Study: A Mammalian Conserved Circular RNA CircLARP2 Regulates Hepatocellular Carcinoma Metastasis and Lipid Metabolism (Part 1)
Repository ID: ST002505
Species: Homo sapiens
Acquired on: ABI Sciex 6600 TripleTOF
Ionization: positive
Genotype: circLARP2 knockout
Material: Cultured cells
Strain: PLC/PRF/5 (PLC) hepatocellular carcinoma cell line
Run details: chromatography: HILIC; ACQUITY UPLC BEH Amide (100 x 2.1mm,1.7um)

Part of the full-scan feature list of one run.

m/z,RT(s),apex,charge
313.2881,1118,5.4e6,1
261.2572,1118,4.6e6,-
299.2727,1118,3.6e6,1
205.1946,1118,3.0e6,-
664.4560,1118,2.6e6,-
1264.0238,1118,2.4e6,1
221.2258,1118,2.1e6,-
877.8562,1118,2.0e6,1
1352.1323,1118,1.7e6,-
231.2102,1118,1.7e6,-
695.5754,1118,1.6e6,-
677.6199,1119,2.2e7,1
287.2727,1119,1.6e7,1
894.8829,1119,1.6e7,1
229.1946,1119,1.0e7,1
273.2571,1119,8.8e6,1
201.1634,1119,8.1e6,1
247.2415,1119,8.1e6,-
233.2259,1119,6.9e6,1
743.6896,1119,6.3e6,1
219.2103,1119,5.8e6,1
207.2103,1119,2.4e6,-
235.2414,1119,2.0e6,-
1068.9868,1119,8.6e6,1
391.2836,1119,1.9e6,-
1461.4043,1120,2.3e7,1
950.8873,1120,1.7e7,1
650.5937,1120,1.7e7,-
367.3351,1120,1.0e7,1
631.5648,1120,9.3e6,1
1101.0497,1120,4.7e6,1
1061.0167,1120,3.9e6,1
726.7106,1120,2.9e6,1
1028.9406,1120,2.6e6,-
687.6635,1120,1.9e6,-
595.5435,1120,1.8e6,-
1685.5822,1120,1.7e6,1
689.6429,1121,2.5e7,1
1021.9124,1121,2.2e7,1
651.6056,1121,2.0e7,1
